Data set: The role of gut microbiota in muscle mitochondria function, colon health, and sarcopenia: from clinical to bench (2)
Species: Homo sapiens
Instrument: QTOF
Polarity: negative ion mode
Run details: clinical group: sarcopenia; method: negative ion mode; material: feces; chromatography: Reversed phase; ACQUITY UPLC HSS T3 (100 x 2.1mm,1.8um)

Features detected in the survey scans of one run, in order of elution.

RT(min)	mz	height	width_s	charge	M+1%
0.72	216.919	5.7e2	3	-	-
0.72	200.945	4.7e2	3	-	-
0.72	450.950	2.4e2	4	-	-
0.73	98.956	7.8e2	2	-	-
0.73	273.038	3.8e2	3	-	-
0.74	132.947	1.5e3	4	-	-
0.74	118.969	8.2e2	3	-	-
0.74	169.986	4.7e2	2	-	-
0.74	259.021	4.3e2	2	-	-
0.74	470.912	3.6e2	3	-	-
0.74	243.018	7.4e2	2	-	-
0.74	214.020	6.2e2	3	-	-
0.74	175.025	5.9e2	2	-	-
0.74	245.043	5.7e2	2	-	-
0.74	308.098	4.3e2	2	-	-
0.74	385.086	3.8e2	3	-	-
0.75	197.013	1.3e3	2	-	-
0.75	192.959	9.3e2	2	-	-
0.75	219.977	7.4e2	4	-	-
0.75	257.934	6.8e2	2	-	-
0.75	181.072	6.6e2	5	-	-
0.75	241.960	6.1e2	2	-	-
0.75	262.074	5.7e2	2	-	-
0.75	259.932	3.7e2	2	-	-
0.76	152.987	1.5e3	2	-	-
0.76	359.015	8.0e2	3	-	-
0.76	285.026	8.0e2	7	-	-
0.76	328.028	6.4e2	2	-	-
0.76	134.944	6.4e2	3	-	-
0.76	360.050	5.4e2	2	-	-
0.76	274.958	5.3e2	2	-	-
0.76	232.048	4.9e2	2	-	-
0.76	236.992	4.8e2	3	-	-
0.76	441.014	4.3e2	2	-	-
0.77	202.067	1.5e3	4	-	-
0.77	266.004	1.2e3	4	-	-
0.77	284.030	1.1e3	7	-	-
0.77	326.013	7.8e2	2	-	-
0.77	273.157	3.8e2	3	-	-
0.78	218.040	1.0e3	3	-	-
0.78	576.959	8.9e2	2	-	-
0.78	186.017	8.1e2	3	-	-
0.78	314.980	6.2e2	3	-	-
0.78	256.091	5.9e2	5	-	-
0.78	379.955	5.8e2	4	-	-
0.78	412.957	5.7e2	4	-	-
0.78	363.981	5.5e2	2	-	-
0.78	461.957	5.1e2	2	-	-
0.78	272.065	4.9e2	2	-	-
0.78	401.129	3.0e2	3	-	-
0.79	548.898	1.5e3	2	-	-
0.79	418.973	1.5e3	2	-	-
0.79	254.967	1.3e3	2	-	-
0.79	516.950	1.1e3	2	-	-
0.79	452.920	9.7e2	2	-	-
0.79	614.926	8.7e2	2	-	-
0.79	592.933	8.3e2	2	-	-
0.79	436.946	8.0e2	2	-	-
0.79	354.943	6.0e2	2	-	-
0.80	223.138	1.1e3	2	-	-
0.80	198.075	1.0e3	4	-	-
0.80	212.033	7.4e2	2	-	-
0.80	167.083	3.9e2	2	-	-
0.81	100.041	1.5e3	3	-	-
0.81	274.140	1.2e3	2	-	-
0.81	185.093	8.8e2	3	-	-
0.81	132.067	6.9e2	4	-	-
0.81	149.102	6.5e2	2	-	-
0.81	244.167	5.0e2	2	-	-
0.81	393.893	2.8e2	4	-	-
0.82	318.129	1.1e3	3	-	-
0.82	171.077	1.0e3	2	-	-
0.82	184.062	9.2e2	2	-	-
0.82	139.051	9.1e2	3	-	-
0.82	220.082	8.6e2	4	-	-
0.82	341.152	8.5e2	2	-	-
0.82	154.062	7.6e2	8	-	-
0.82	131.035	7.6e2	4	-	-
0.82	299.134	7.0e2	3	-	-
0.82	145.062	6.9e2	5	-	-
0.82	213.088	6.5e2	3	-	-
0.82	253.092	6.2e2	4	-	-
0.82	322.114	5.1e2	3	-	-
0.82	304.105	4.7e2	4	-	-
0.82	203.104	4.7e2	3	-	-
0.82	363.139	4.0e2	3	-	-
0.82	183.077	3.9e2	2	-	-
0.82	272.124	3.7e2	2	-	-
0.83	173.058	1.4e3	3	-	-
0.83	334.075	1.2e3	1	-	-
0.83	256.060	1.1e3	6	-	-
0.83	164.986	1.1e3	3	-	-
0.83	251.076	1.0e3	4	-	-
0.83	187.071	9.5e2	4	-	-
0.83	288.118	8.7e2	4	-	-
0.83	242.113	7.0e2	3	-	-
0.83	217.119	6.7e2	2	-	-
0.83	266.123	5.9e2	2	-	-
0.83	349.161	4.8e2	2	-	-
0.83	84.046	4.4e2	2	-	-
0.83	242.034	3.9e2	3	-	-
0.83	281.086	3.1e2	2	-	-
0.84	193.035	1.5e3	4	-	-
0.84	110.958	1.4e3	3	-	-
0.84	175.025	1.4e3	3	-	-
0.84	193.072	1.2e3	4	-	-
0.84	103.040	1.1e3	2	-	-
0.84	114.020	1.1e3	2	-	-
0.84	230.067	9.9e2	3	-	-
0.84	73.030	9.8e2	3	-	-
0.84	175.061	9.5e2	3	-	-
0.84	237.060	9.0e2	3	-	-
0.84	112.041	8.2e2	3	-	-
0.84	176.056	7.7e2	2	-	-
0.84	211.028	7.6e2	4	-	-
0.84	262.093	7.3e2	3	-	-
0.84	156.031	7.2e2	2	-	-
0.84	303.120	6.4e2	3	-	-
0.84	117.020	5.8e2	2	-	-
0.84	302.134	5.4e2	2	-	-
0.84	136.992	5.4e2	3	-	-
0.84	383.118	5.0e2	3	-	-
0.84	243.098	4.7e2	3	-	-
0.84	513.143	4.7e2	2	-	-
0.84	99.009	4.3e2	3	-	-
0.84	92.051	4.1e2	3	-	-
0.84	182.046	3.9e2	3	-	-
0.84	305.136	3.7e2	3	-	-
0.84	208.028	3.7e2	2	-	-
0.84	215.105	3.4e2	3	-	-
0.84	124.040	3.4e2	3	-	-
0.84	353.109	3.1e2	3	-	-
0.84	470.150	2.6e2	2	-	-
0.84	221.067	1.5e3	3	-	-
0.84	245.114	1.5e3	3	-	-
0.84	207.087	1.4e3	4	-	-
0.84	231.098	1.3e3	3	-	-
0.84	216.088	1.2e3	3	-	-
0.84	177.040	1.1e3	3	-	-
0.84	110.985	9.9e2	5	-	-
0.84	399.150	9.8e2	3	-	-
0.84	351.087	9.8e2	2	-	-
0.84	359.074	9.7e2	3	-	-
0.84	293.088	9.4e2	3	-	-
0.84	137.036	9.3e2	2	-	-
0.84	219.051	9.3e2	2	-	-
0.84	473.151	9.1e2	3	-	-
0.84	290.087	8.9e2	4	-	-
0.84	263.077	8.6e2	4	-	-
0.84	267.071	8.3e2	3	-	-
0.84	208.062	8.3e2	2	-	-
0.84	93.046	7.5e2	3	-	-
0.84	216.051	7.1e2	3	-	-
0.84	207.050	7.0e2	3	-	-
0.84	181.017	7.0e2	3	-	-
0.84	190.072	6.9e2	3	-	-
0.84	232.084	6.9e2	3	-	-
0.84	193.019	6.8e2	3	-	-
0.84	260.115	6.6e2	2	-	-
0.84	308.097	6.5e2	3	-	-
0.84	218.067	6.4e2	3	-	-
0.84	401.164	6.0e2	2	-	-
0.84	217.035	5.9e2	2	-	-
0.84	223.082	5.8e2	4	-	-
0.84	108.046	5.8e2	3	-	-
0.84	105.019	5.7e2	4	-	-
0.84	546.201	5.6e2	2	-	-
0.84	218.103	5.4e2	2	-	-
0.84	309.083	5.4e2	2	-	-
0.84	235.045	5.3e2	3	-	-
0.84	279.107	5.3e2	2	-	-
0.84	225.007	4.8e2	2	-	-
0.84	260.078	4.7e2	3	-	-
0.84	254.068	4.7e2	2	-	-
0.84	277.093	4.6e2	2	-	-
0.84	275.084	4.5e2	3	-	-
0.84	278.124	4.5e2	2	-	-
0.84	267.018	4.5e2	2	-	-
0.84	167.002	4.4e2	3	-	-
0.84	415.142	4.4e2	2	-	-
0.84	457.156	4.0e2	2	-	-
0.84	218.013	4.0e2	2	-	-
0.84	258.107	3.9e2	2	-	-
0.84	125.025	3.9e2	3	-	-
0.84	204.087	3.8e2	3	-	-
0.84	265.092	3.7e2	3	-	-
0.84	99.045	3.6e2	2	-	-
0.84	318.081	3.6e2	2	-	-
0.84	153.028	3.5e2	2	-	-
0.84	333.128	3.2e2	2	-	-
0.84	379.085	2.9e2	3	-	-
0.84	169.061	2.8e2	3	-	-
0.85	227.023	1.1e3	3	-	-
0.85	342.086	1.1e3	2	-	-
0.85	200.056	1.1e3	7	-	-
0.85	212.056	1.1e3	3	-	-
0.85	189.040	1.1e3	3	-	-
0.85	233.067	1.1e3	3	-	-
0.85	272.077	1.0e3	4	-	-
0.85	129.020	1.0e3	3	-	-
0.85	123.033	9.6e2	2	-	-
0.85	135.013	9.4e2	4	-	-
0.85	231.051	9.2e2	3	-	-
0.85	138.056	8.5e2	2	-	-
0.85	235.082	8.3e2	3	-	-
0.85	94.031	8.2e2	4	-	-
0.85	205.071	7.9e2	3	-	-
0.85	183.052	7.7e2	2	-	-
0.85	317.098	7.3e2	3	-	-
0.85	246.061	7.2e2	3	-	-
0.85	305.086	7.2e2	3	-	-
0.85	274.095	7.0e2	2	-	-
0.85	497.125	6.8e2	3	-	-
0.85	228.097	6.4e2	4	-	-
0.85	271.057	6.2e2	2	-	-
0.85	164.071	6.1e2	2	-	-
0.85	115.040	5.9e2	4	-	-
0.85	83.014	5.8e2	6	-	-
0.85	248.077	5.7e2	3	-	-
0.85	258.060	5.4e2	3	-	-
0.85	97.030	5.4e2	3	-	-
0.85	167.022	5.2e2	2	-	-
0.85	495.182	5.2e2	2	-	-
0.85	143.035	5.1e2	6	-	-
0.85	243.018	5.0e2	3	-	-
0.85	321.079	4.9e2	2	-	-
0.85	94.981	4.9e2	2	-	-
0.85	366.114	4.3e2	2	-	-
0.85	134.047	4.3e2	3	-	-
0.85	261.061	3.8e2	2	-	-
0.85	194.997	3.8e2	4	-	-
0.85	271.091	3.5e2	2	-	-
0.85	241.082	3.2e2	3	-	-
0.85	279.072	3.2e2	2	-	-
0.85	955.968	2.9e2	9	-	-
0.85	87.045	2.6e2	2	-	-
0.86	261.007	1.2e3	3	-	-
0.86	142.051	1.0e3	13	-	-
0.86	170.045	9.9e2	3	-	-
0.86	160.062	7.9e2	4	-	-
0.86	159.031	7.7e2	3	-	-
0.86	257.075	6.9e2	2	-	-
0.86	464.158	6.4e2	2	-	-
0.86	347.111	6.1e2	2	-	-
0.86	100.077	5.5e2	2	-	-
0.86	386.094	5.5e2	3	-	-
0.86	148.043	5.4e2	5	-	-
0.86	227.067	5.2e2	3	-	-
0.86	377.084	4.8e2	4	-	-
0.86	355.125	4.2e2	7	-	-
0.86	110.025	3.8e2	2	-	-
0.86	432.127	3.5e2	2	-	-
0.87	92.026	4.2e2	3	-	-
0.88	191.002	5.8e2	5	-	-
0.88	176.981	8.3e2	2	-	-
0.88	180.067	6.2e2	8	-	-
0.88	108.020	5.7e2	6	-	-
0.89	204.000	1.3e3	3	-	-
0.89	359.014	1.0e3	2	-	-
0.89	291.988	9.2e2	11	-	-
0.89	173.013	7.9e2	4	-	-
0.89	192.958	7.5e2	3	-	-
0.89	157.036	6.8e2	2	-	-
0.89	206.975	4.4e2	3	-	-
0.89	178.978	4.3e2	2	-	-
0.89	162.940	4.2e2	3	-	-
0.89	178.957	3.9e2	3	-	-
0.89	221.021	3.7e2	5	-	-
0.89	277.040	3.7e2	4	-	-
0.90	219.978	1.2e3	5	-	-
0.90	222.952	3.2e2	5	-	-
0.91	186.077	1.2e3	5	-	-
0.92	245.013	3.1e2	2	-	-
0.93	207.000	5.2e2	4	-	-
0.93	119.948	5.1e2	5	-	-
0.93	103.977	4.5e2	5	-	-
0.93	140.072	4.4e2	7	-	-
0.94	311.134	1.1e3	8	-	-
0.94	289.000	4.9e2	2	-	-
0.94	274.986	4.3e2	3	-	-
0.94	514.892	2.9e2	6	-	-
0.96	257.819	3.8e2	3	-	-
0.97	122.894	3.3e2	3	-	-
0.98	195.811	4.7e2	2	-	-
0.98	197.808	4.6e2	2	-	-
0.98	117.020	3.4e2	7	-	-
0.98	112.041	2.6e2	5	-	-
0.99	254.070	5.4e2	3	-	-
0.99	245.113	3.5e2	6	-	-
1.00	130.943	6.9e2	14	-	-
1.00	269.915	3.3e2	5	-	-
1.01	176.029	4.2e2	4	-	-
1.02	194.928	4.4e2	11	-	-
1.02	115.040	3.6e2	7	-	-
1.03	275.022	5.5e2	6	-	-
1.03	165.913	5.5e2	13	-	-
1.03	129.020	3.0e2	10	-	-
1.03	225.932	4.4e2	12	-	-
1.03	274.140	3.8e2	3	-	-
1.04	288.119	4.9e2	6	-	-
1.04	981.016	3.7e2	13	-	-
1.06	337.136	4.6e2	4	-	-
1.06	198.906	3.0e2	4	-	-
1.08	93.046	1.3e3	2	-	-
1.08	122.894	3.7e2	4	-	-
1.08	221.845	1.4e3	3	-	-
1.08	143.865	1.3e3	5	-	-
1.08	137.036	1.0e3	3	-	-
1.08	201.888	3.7e2	3	-	-
1.08	119.947	3.0e2	3	-	-
1.09	255.822	1.4e3	3	-	-
1.09	257.819	1.4e3	3	-	-
1.09	125.874	1.1e3	3	-	-
1.09	127.871	7.2e2	3	-	-
1.09	201.802	6.9e2	2	-	-
1.09	179.842	5.7e2	2	-	-
1.09	259.816	5.1e2	2	-	-
1.09	177.844	4.8e2	3	-	-
1.09	378.917	4.4e2	42	-	-
1.09	393.893	3.7e2	9	-	-
1.09	1036.992	2.9e2	8	-	-
1.12	185.067	1.2e3	2	-	-
1.12	464.159	1.2e3	2	-	-
1.12	459.170	1.1e3	3	-	-
1.12	212.057	1.0e3	2	-	-
1.12	347.111	7.4e2	2	-	-
1.12	368.083	7.0e2	2	-	-
1.12	386.093	6.9e2	2	-	-
1.12	127.051	4.0e2	2	-	-
1.12	152.986	3.5e2	3	-	-
1.12	983.989	3.2e2	9	-	-
1.13	245.114	1.4e3	2	-	-
1.13	183.052	1.4e3	2	-	-
1.13	142.062	1.2e3	2	-	-
1.13	148.043	9.9e2	3	-	-
1.13	142.051	9.5e2	4	-	-
1.13	167.021	9.1e2	2	-	-
1.13	183.016	9.0e2	3	-	-
1.13	100.077	8.9e2	2	-	-
1.13	82.954	8.9e2	3	-	-
1.13	191.056	8.5e2	3	-	-
1.13	349.089	7.6e2	2	-	-
1.13	113.025	6.9e2	9	-	-
1.13	228.097	6.8e2	2	-	-
1.13	198.088	6.4e2	4	-	-
1.13	249.061	6.1e2	4	-	-
1.13	316.151	5.9e2	2	-	-
1.13	272.077	5.8e2	5	-	-
1.13	473.151	5.8e2	2	-	-
1.13	288.114	4.8e2	2	-	-
1.13	399.150	4.7e2	4	-	-
1.13	263.076	4.4e2	2	-	-
1.13	201.042	4.3e2	2	-	-
1.13	233.066	4.3e2	2	-	-
1.13	112.041	4.1e2	3	-	-
1.13	230.066	4.1e2	3	-	-
1.13	207.087	3.8e2	3	-	-
1.13	202.071	3.6e2	3	-	-
1.13	401.166	3.5e2	2	-	-
1.13	125.035	3.5e2	2	-	-
1.13	88.988	3.3e2	3	-	-
1.13	127.040	3.0e2	2	-	-
1.13	311.134	1.1e3	4	-	-
1.13	170.045	8.5e2	2	-	-
1.13	205.071	7.6e2	2	-	-
1.13	138.056	6.6e2	3	-	-
1.13	154.052	5.6e2	3	-	-
1.13	203.056	5.1e2	7	-	-
1.13	172.062	4.9e2	5	-	-
1.13	173.045	4.3e2	18	-	-
1.13	174.078	4.0e2	3	-	-
1.14	306.058	1.4e3	2	-	-
1.14	279.038	1.2e3	3	-	-
1.14	167.037	3.4e2	3	-	-
1.14	355.123	3.1e2	2	-	-
1.15	169.018	1.1e3	3	-	-
1.15	191.002	6.8e2	4	-	-
1.15	161.024	3.6e2	7	-	-
1.16	157.061	5.6e2	2	-	-
1.16	206.996	4.8e2	3	-	-
1.17	119.026	3.6e2	2	-	-
1.17	115.040	3.5e2	5	-	-
1.18	200.056	1.2e3	13	-	-
1.18	277.039	5.2e2	2	-	-
1.18	173.082	5.0e2	3	-	-
1.18	227.067	3.7e2	5	-	-
1.18	161.045	9.5e2	8	-	-
1.18	219.978	2.7e2	2	-	-
1.19	87.045	1.3e3	4	-	-
1.19	133.051	7.5e2	7	-	-
1.19	259.129	6.7e2	8	-	-
1.19	251.949	4.2e2	2	-	-
1.19	182.046	4.1e2	6	-	-
1.19	245.012	3.7e2	4	-	-
1.19	145.051	3.6e2	4	-	-
1.20	186.077	1.4e3	3	-	-
1.20	131.035	1.3e3	4	-	-
1.20	165.913	3.6e2	2	-	-
1.20	212.102	3.3e2	2	-	-
1.20	225.930	3.1e2	2	-	-
